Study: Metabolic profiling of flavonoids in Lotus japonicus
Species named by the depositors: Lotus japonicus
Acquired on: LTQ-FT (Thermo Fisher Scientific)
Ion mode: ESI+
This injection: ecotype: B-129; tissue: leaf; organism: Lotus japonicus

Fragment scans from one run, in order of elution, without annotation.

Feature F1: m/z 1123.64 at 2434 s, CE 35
large (above 25% of base peak):
1065.64; 1066.61
medium (5-25%):
994.58; 1067.65; 1105.61; 1106.59
small (below 5%):
863.46; 995.55; 1037.52; 1038.60; 1095.65; 1107.62

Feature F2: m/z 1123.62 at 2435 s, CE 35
large (above 25% of base peak):
1065.60; 1066.59
medium (5-25%):
994.54; 1067.73; 1105.58; 1106.61; 1107.62
small (below 5%):
863.50; 995.54; 1037.58; 1038.62; 1095.54; 1096.67

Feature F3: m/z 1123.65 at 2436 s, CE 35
large (above 25% of base peak):
1065.65; 1066.66
medium (5-25%):
994.57; 995.66; 1067.67; 1105.65; 1106.69; 1107.72
small (below 5%):
863.57; 1037.55; 1095.68

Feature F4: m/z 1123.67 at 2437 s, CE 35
large (above 25% of base peak):
1065.64; 1066.64
medium (5-25%):
994.56; 995.66; 1067.63; 1105.68; 1106.70
small (below 5%):
1037.62; 1038.67; 1095.82; 1107.83

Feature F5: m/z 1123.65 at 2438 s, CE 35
large (above 25% of base peak):
1065.63; 1066.64; 1105.64
medium (5-25%):
994.52; 995.62; 1067.66; 1106.64
small (below 5%):
863.52; 1037.64; 1038.65; 1095.70; 1096.69; 1107.72

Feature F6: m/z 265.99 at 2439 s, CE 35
large (above 25% of base peak):
249.03

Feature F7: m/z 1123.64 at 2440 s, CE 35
large (above 25% of base peak):
1065.63; 1066.64; 1105.62
medium (5-25%):
994.53; 1067.63; 1106.68
small (below 5%):
863.43; 995.59; 1037.67; 1038.67; 1095.61; 1096.69; 1107.79

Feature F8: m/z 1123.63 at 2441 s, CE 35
large (above 25% of base peak):
1065.61; 1066.61
medium (5-25%):
994.57; 1067.62; 1105.67; 1106.65
small (below 5%):
863.55; 995.64; 1037.57; 1038.65; 1095.67; 1096.66; 1107.72

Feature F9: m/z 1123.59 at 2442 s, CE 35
large (above 25% of base peak):
1065.62; 1066.65
medium (5-25%):
994.54; 1067.68; 1105.64; 1106.57
small (below 5%):
863.48; 995.61; 1037.65; 1038.68; 1095.74; 1107.65

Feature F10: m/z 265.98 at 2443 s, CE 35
large (above 25% of base peak):
249.07

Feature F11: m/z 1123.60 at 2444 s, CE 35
large (above 25% of base peak):
1065.57; 1066.61; 1105.64
medium (5-25%):
994.57; 995.62; 1067.72; 1106.60
small (below 5%):
863.50; 1037.60; 1038.68; 1095.61; 1096.65; 1107.71

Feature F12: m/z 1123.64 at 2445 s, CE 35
large (above 25% of base peak):
1065.65; 1066.62
medium (5-25%):
994.67; 1067.64; 1105.66; 1106.62; 1107.77
small (below 5%):
863.52; 995.56; 1037.59; 1038.59; 1095.66; 1096.69

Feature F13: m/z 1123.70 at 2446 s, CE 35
large (above 25% of base peak):
1065.66; 1066.63
medium (5-25%):
994.65; 1067.68; 1105.67; 1106.69; 1107.67
small (below 5%):
863.44; 898.54; 995.60; 1037.61; 1038.65; 1095.59; 1096.69

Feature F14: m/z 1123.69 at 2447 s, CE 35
large (above 25% of base peak):
1065.60; 1066.65
medium (5-25%):
994.67; 1067.63; 1105.67; 1106.68; 1107.68
small (below 5%):
863.43; 995.61; 1037.63; 1095.69

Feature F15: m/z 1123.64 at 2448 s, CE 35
large (above 25% of base peak):
1065.56; 1066.62; 1105.62
medium (5-25%):
994.63; 1067.61; 1106.64; 1107.68
small (below 5%):
863.46; 864.48; 995.65; 1037.63; 1038.67; 1095.68; 1096.70

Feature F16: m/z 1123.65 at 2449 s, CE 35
large (above 25% of base peak):
1065.57; 1066.70
medium (5-25%):
994.56; 1067.69; 1105.64; 1106.68
small (below 5%):
898.58; 995.58; 1037.63; 1038.67; 1095.55; 1107.70

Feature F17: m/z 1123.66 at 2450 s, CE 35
large (above 25% of base peak):
1065.62; 1066.66
medium (5-25%):
994.57; 1067.77; 1105.61; 1106.70; 1107.79
small (below 5%):
863.49; 995.65; 1037.71; 1038.66; 1061.57; 1095.58

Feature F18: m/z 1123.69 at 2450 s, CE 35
large (above 25% of base peak):
1065.65; 1066.68
medium (5-25%):
994.61; 1067.66; 1105.64; 1106.68
small (below 5%):
863.53; 995.59; 1037.62; 1095.66; 1096.64; 1107.83

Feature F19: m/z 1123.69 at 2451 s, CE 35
large (above 25% of base peak):
1065.62; 1066.63
medium (5-25%):
994.63; 1067.66; 1105.70; 1106.71; 1107.69
small (below 5%):
863.34; 995.62; 1037.72; 1038.63; 1095.67

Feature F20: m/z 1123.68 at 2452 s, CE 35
large (above 25% of base peak):
1065.61; 1066.62
medium (5-25%):
994.47; 995.62; 1067.65; 1105.63; 1106.64; 1107.68
small (below 5%):
863.46; 864.57; 1037.72; 1038.63; 1095.60; 1096.72

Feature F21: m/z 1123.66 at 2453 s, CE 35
large (above 25% of base peak):
1065.64; 1066.61
medium (5-25%):
994.61; 1067.68; 1105.67; 1106.66
small (below 5%):
995.58; 1037.64; 1038.57; 1095.67; 1107.69

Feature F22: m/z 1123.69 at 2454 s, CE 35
large (above 25% of base peak):
1065.60; 1066.62
medium (5-25%):
994.53; 1067.71; 1105.62; 1106.68
small (below 5%):
863.52; 898.58; 995.54; 1037.62; 1038.66; 1095.63; 1096.59; 1107.72

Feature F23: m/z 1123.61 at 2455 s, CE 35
large (above 25% of base peak):
1065.63; 1066.65
medium (5-25%):
994.60; 1067.74; 1105.67; 1106.64; 1107.83
small (below 5%):
863.42; 995.58; 1037.65; 1038.61; 1095.67

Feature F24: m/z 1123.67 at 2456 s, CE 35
large (above 25% of base peak):
1065.66; 1066.66
medium (5-25%):
994.66; 995.65; 1067.64; 1105.70; 1106.67; 1107.80
small (below 5%):
863.58; 1037.68; 1038.65; 1095.63; 1096.69

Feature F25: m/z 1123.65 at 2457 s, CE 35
large (above 25% of base peak):
1065.59; 1066.63
medium (5-25%):
994.54; 1067.73; 1105.63; 1106.65; 1107.82
small (below 5%):
898.60; 995.63; 1037.66; 1038.57; 1095.70

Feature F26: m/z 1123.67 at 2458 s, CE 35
large (above 25% of base peak):
1065.62; 1066.60; 1105.65
medium (5-25%):
994.58; 1067.63; 1106.65
small (below 5%):
863.48; 995.55; 1037.64; 1038.63; 1095.67; 1107.65

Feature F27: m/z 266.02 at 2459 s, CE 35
large (above 25% of base peak):
249.08

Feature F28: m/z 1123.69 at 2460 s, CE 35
large (above 25% of base peak):
1065.64; 1066.63; 1105.69
medium (5-25%):
994.52; 995.67; 1067.73; 1106.70
small (below 5%):
1037.63; 1038.68; 1095.66; 1107.68

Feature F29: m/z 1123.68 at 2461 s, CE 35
large (above 25% of base peak):
1065.64; 1066.63
medium (5-25%):
994.63; 1067.60; 1105.67; 1106.66; 1107.73
small (below 5%):
863.58; 995.63; 1037.65; 1038.75; 1095.74; 1096.69

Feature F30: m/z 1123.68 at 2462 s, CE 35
large (above 25% of base peak):
1065.55; 1066.63; 1105.69
medium (5-25%):
994.54; 1067.61; 1106.66; 1107.73
small (below 5%):
863.38; 995.51; 1037.58; 1038.66; 1095.60; 1096.63
